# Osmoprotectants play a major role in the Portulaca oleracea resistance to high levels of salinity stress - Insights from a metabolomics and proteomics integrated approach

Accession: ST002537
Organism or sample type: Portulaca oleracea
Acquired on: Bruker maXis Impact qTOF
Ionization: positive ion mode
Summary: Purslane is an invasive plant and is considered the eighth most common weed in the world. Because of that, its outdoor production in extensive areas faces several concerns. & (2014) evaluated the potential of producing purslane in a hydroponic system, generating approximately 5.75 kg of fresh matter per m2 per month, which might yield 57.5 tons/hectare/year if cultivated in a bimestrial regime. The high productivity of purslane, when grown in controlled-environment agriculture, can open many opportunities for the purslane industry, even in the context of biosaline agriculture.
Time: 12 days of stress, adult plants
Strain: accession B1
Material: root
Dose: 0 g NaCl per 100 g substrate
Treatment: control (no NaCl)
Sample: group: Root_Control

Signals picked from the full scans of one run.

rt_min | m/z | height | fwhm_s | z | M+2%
0.75 | 430.9 | 1.0e3 | 12 | - | -
0.76 | 310.9 | 2.5e3 | 30 | - | -
0.77 | 809.6 | 9.2e2 | 6 | - | -
0.77 | 293.3 | 8.6e2 | 19 | - | -
0.78 | 327.2 | 2.2e3 | 12 | - | -
0.78 | 378.9 | 8.6e2 | 6 | - | -
0.78 | 354.3 | 8.2e2 | 2 | - | -
0.78 | 781.1 | 8.2e2 | 12 | - | -
0.78 | 295.3 | 2.2e3 | 6 | - | -
0.81 | 301.1 | 1.8e3 | 6 | - | -
0.81 | 457.3 | 1.7e3 | 16 | 1 | -
0.82 | 359.3 | 9.3e2 | 17 | - | -
0.83 | 587.3 | 1.0e3 | 13 | - | -
0.84 | 295.9 | 9.0e2 | 15 | - | -
0.85 | 373.9 | 1.0e3 | 11 | - | -
0.85 | 297.2 | 1.0e3 | 7 | - | -
0.85 | 372.3 | 8.4e2 | 19 | - | -
0.87 | 586.4 | 1.7e3 | 22 | - | -
0.87 | 327.2 | 1.6e3 | 3 | - | -
0.87 | 548.4 | 1.5e3 | 23 | - | -
0.87 | 468.3 | 9.0e2 | 5 | - | -
0.88 | 297.9 | 1.3e3 | 40 | - | -
0.91 | 306.1 | 1.2e3 | 8 | - | -
0.91 | 868.1 | 1.1e3 | 12 | - | -
0.92 | 302.1 | 2.1e3 | 4 | - | -
0.92 | 358.1 | 2.0e3 | 4 | - | -
0.92 | 492.8 | 1.0e3 | 21 | - | -
0.92 | 506.2 | 9.7e2 | 2 | - | -
0.92 | 510.9 | 8.6e2 | 11 | - | -
0.93 | 498.2 | 2.0e3 | 4 | 1 | -
0.93 | 362.9 | 1.9e3 | 8 | - | -
0.93 | 495.8 | 1.3e3 | 6 | - | -
0.93 | 477.8 | 1.0e3 | 18 | - | -
0.93 | 420.2 | 1.0e3 | 12 | - | -
0.93 | 449.2 | 9.5e2 | 5 | - | -
0.93 | 300.1 | 2.3e3 | 3 | - | -
0.93 | 663.2 | 1.8e3 | 3 | - | -
0.93 | 326.1 | 1.5e3 | 8 | - | -
0.93 | 545.2 | 1.2e3 | 4 | - | -
0.93 | 327.2 | 1.2e3 | 3 | - | -
0.93 | 509.8 | 1.2e3 | 12 | - | -
0.93 | 360.1 | 1.1e3 | 3 | - | -
0.93 | 496.8 | 9.7e2 | 7 | - | -
0.93 | 639.2 | 9.5e2 | 3 | - | -
0.94 | 463.2 | 2.5e3 | 3 | - | -
0.94 | 491.8 | 2.1e3 | 10 | - | -
0.94 | 430.9 | 1.7e3 | 3 | - | -
0.94 | 369.1 | 1.3e3 | 2 | - | -
0.94 | 500.1 | 1.1e3 | 2 | - | -
0.94 | 561.2 | 1.1e3 | 3 | - | -
0.94 | 523.1 | 1.0e3 | 2 | - | -
0.95 | 625.3 | 2.5e3 | 4 | 1 | -
0.95 | 317.1 | 2.5e3 | 4 | - | -
0.95 | 360.1 | 2.3e3 | 3 | - | -
0.95 | 337.1 | 2.1e3 | 4 | - | -
0.95 | 461.2 | 1.8e3 | 3 | - | -
0.95 | 379.1 | 1.5e3 | 4 | - | -
0.95 | 295.3 | 1.5e3 | 2 | - | -
0.95 | 378.9 | 9.8e2 | 6 | - | -
0.95 | 375.1 | 8.6e2 | 4 | - | -
0.96 | 300.1 | 2.3e3 | 4 | - | -
0.96 | 492.2 | 2.1e3 | 4 | - | -
0.96 | 334.1 | 2.0e3 | 4 | 1 | -
0.96 | 647.2 | 1.9e3 | 4 | 1 | -
0.96 | 532.2 | 1.5e3 | 3 | - | -
0.96 | 379.1 | 1.2e3 | 3 | - | -
0.96 | 482.4 | 1.1e3 | 5 | - | -
0.96 | 468.4 | 1.1e3 | 26 | - | -
0.96 | 393.2 | 1.1e3 | 4 | - | -
0.96 | 649.2 | 8.6e2 | 2 | - | -
0.96 | 395.1 | 8.2e2 | 5 | - | -
0.97 | 363.1 | 2.0e3 | 4 | - | -
0.97 | 542.2 | 1.6e3 | 5 | - | -
0.97 | 443.2 | 1.5e3 | 2 | - | -
0.97 | 353.0 | 1.3e3 | 7 | - | -
0.97 | 409.1 | 1.0e3 | 6 | - | -
0.97 | 330.2 | 1.0e3 | 9 | - | -
0.97 | 352.1 | 9.8e2 | 3 | - | -
0.97 | 372.3 | 9.6e2 | 5 | - | -
0.97 | 459.1 | 9.4e2 | 2 | - | -
0.97 | 522.1 | 8.8e2 | 4 | - | -
0.98 | 314.1 | 1.8e3 | 4 | - | -
0.98 | 473.8 | 1.4e3 | 12 | - | -
0.98 | 399.1 | 1.4e3 | 5 | - | -
0.98 | 413.2 | 1.1e3 | 3 | - | -
0.98 | 357.1 | 9.5e2 | 3 | - | -
0.98 | 336.9 | 9.5e2 | 13 | - | -
0.98 | 530.2 | 9.4e2 | 4 | - | -
0.98 | 780.6 | 8.8e2 | 5 | - | -
0.98 | 343.1 | 2.1e3 | 3 | - | -
0.98 | 361.1 | 2.0e3 | 6 | - | -
0.98 | 377.1 | 1.2e3 | 8 | - | -
0.99 | 357.1 | 1.4e3 | 3 | - | -
0.99 | 347.1 | 1.4e3 | 4 | - | -
0.99 | 355.1 | 1.2e3 | 4 | - | -
0.99 | 321.1 | 1.1e3 | 8 | - | -
0.99 | 397.2 | 1.1e3 | 23 | - | -
0.99 | 387.1 | 1.0e3 | 3 | - | -
0.99 | 455.2 | 9.2e2 | 5 | - | -
1.00 | 327.2 | 1.7e3 | 11 | - | -
